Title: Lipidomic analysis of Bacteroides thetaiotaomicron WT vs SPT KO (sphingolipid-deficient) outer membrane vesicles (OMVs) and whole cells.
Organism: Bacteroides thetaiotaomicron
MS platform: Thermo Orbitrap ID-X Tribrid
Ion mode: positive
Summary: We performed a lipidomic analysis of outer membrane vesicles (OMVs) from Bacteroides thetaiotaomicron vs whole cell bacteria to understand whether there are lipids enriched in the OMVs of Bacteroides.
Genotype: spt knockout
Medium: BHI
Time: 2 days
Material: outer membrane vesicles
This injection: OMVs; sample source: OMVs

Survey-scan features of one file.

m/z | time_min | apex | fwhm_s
246.206 | 0.33 | 1.4e5 | 6
310.936 | 0.33 | 4.9e4 | 3
224.128 | 0.34 | 1.4e5 | 7
374.276 | 0.41 | 2.3e5 | 2
303.214 | 0.41 | 1.2e5 | 2
284.172 | 0.41 | 1.0e5 | 2
308.218 | 0.41 | 9.2e4 | 3
294.167 | 0.42 | 3.1e5 | 2
285.203 | 0.42 | 2.3e5 | 2
409.231 | 0.42 | 8.0e4 | 2
402.282 | 0.42 | 7.0e4 | 2
320.218 | 0.42 | 6.1e4 | 2
357.250 | 0.42 | 3.2e5 | 2
373.245 | 0.42 | 3.1e5 | 2
369.250 | 0.42 | 1.6e5 | 2
277.137 | 0.42 | 1.5e5 | 2
288.143 | 0.42 | 1.3e5 | 2
246.156 | 0.42 | 1.1e5 | 2
276.167 | 0.42 | 8.1e4 | 2
272.172 | 0.43 | 9.8e4 | 4
347.142 | 0.43 | 7.5e4 | 2
325.160 | 0.43 | 5.2e4 | 2
306.116 | 0.44 | 1.5e5 | 2
271.152 | 0.44 | 1.2e5 | 2
290.145 | 0.44 | 9.8e4 | 2
302.938 | 0.44 | 8.3e4 | 1
894.362 | 0.44 | 6.4e4 | 2
268.163 | 0.44 | 5.3e4 | 2
244.140 | 0.44 | 3.3e5 | 2
285.167 | 0.44 | 1.7e5 | 2
416.298 | 0.44 | 1.7e5 | 2
527.159 | 0.44 | 1.2e5 | 2
329.193 | 0.44 | 1.1e5 | 5
528.250 | 0.44 | 5.6e4 | 2
244.166 | 0.44 | 5.1e4 | 3
251.114 | 0.45 | 2.9e5 | 2
365.106 | 0.45 | 2.2e5 | 2
253.130 | 0.45 | 1.1e5 | 3
242.150 | 0.45 | 1.0e5 | 2
914.334 | 0.45 | 6.1e4 | 2
765.580 | 0.46 | 3.3e5 | 1
762.621 | 0.46 | 3.3e5 | 1
769.574 | 0.46 | 3.1e5 | 1
770.535 | 0.46 | 2.9e5 | 1
774.529 | 0.46 | 2.9e5 | 1
764.618 | 0.46 | 2.9e5 | 1
760.624 | 0.46 | 2.8e5 | 1
757.666 | 0.46 | 2.7e5 | 1
755.669 | 0.46 | 2.2e5 | 1
759.663 | 0.46 | 2.1e5 | 1
284.134 | 0.46 | 1.9e5 | 3
752.711 | 0.46 | 1.7e5 | 1
776.526 | 0.46 | 1.7e5 | 1
771.571 | 0.46 | 1.6e5 | 1
768.538 | 0.46 | 1.6e5 | 1
763.583 | 0.46 | 1.5e5 | 1
758.627 | 0.46 | 1.4e5 | 1
766.616 | 0.46 | 1.4e5 | 1
754.708 | 0.46 | 1.2e5 | 2
761.660 | 0.46 | 1.2e5 | 1
788.506 | 0.46 | 1.1e5 | 1
266.123 | 0.46 | 1.1e5 | 2
753.672 | 0.46 | 1.1e5 | 1
786.509 | 0.46 | 8.4e4 | 2
785.548 | 0.46 | 7.9e4 | 1
773.568 | 0.46 | 7.1e4 | 1
783.479 | 0.46 | 7.1e4 | 1
916.331 | 0.46 | 6.3e4 | 1
274.151 | 0.46 | 7.0e4 | 2
365.143 | 0.46 | 6.7e4 | 2
304.161 | 0.46 | 6.5e4 | 4
343.172 | 0.46 | 6.2e4 | 2
245.113 | 0.46 | 5.0e4 | 3
387.199 | 0.46 | 4.9e4 | 3
345.188 | 0.47 | 1.6e5 | 2
357.188 | 0.47 | 1.5e5 | 2
411.217 | 0.47 | 1.5e5 | 2
244.079 | 0.47 | 1.2e5 | 3
422.208 | 0.47 | 1.1e5 | 1
436.180 | 0.47 | 8.9e4 | 2
324.166 | 0.47 | 7.3e4 | 2
260.197 | 0.47 | 7.1e4 | 2
286.140 | 0.47 | 7.0e4 | 4
313.174 | 0.47 | 6.9e4 | 2
632.265 | 0.47 | 6.8e4 | 2
373.183 | 0.47 | 6.7e4 | 2
414.210 | 0.47 | 5.6e4 | 2
343.161 | 0.47 | 5.6e4 | 3
301.151 | 0.47 | 5.5e4 | 3
542.257 | 0.47 | 5.4e4 | 2
258.181 | 0.48 | 2.6e5 | 2
568.273 | 0.48 | 2.2e5 | 4
414.199 | 0.48 | 2.2e5 | 3
610.283 | 0.48 | 2.1e5 | 2
397.219 | 0.48 | 1.5e5 | 2
274.187 | 0.48 | 1.3e5 | 3
383.204 | 0.48 | 1.1e5 | 2
586.283 | 0.48 | 1.0e5 | 3
590.255 | 0.48 | 9.8e4 | 2
226.119 | 0.48 | 8.5e4 | 4
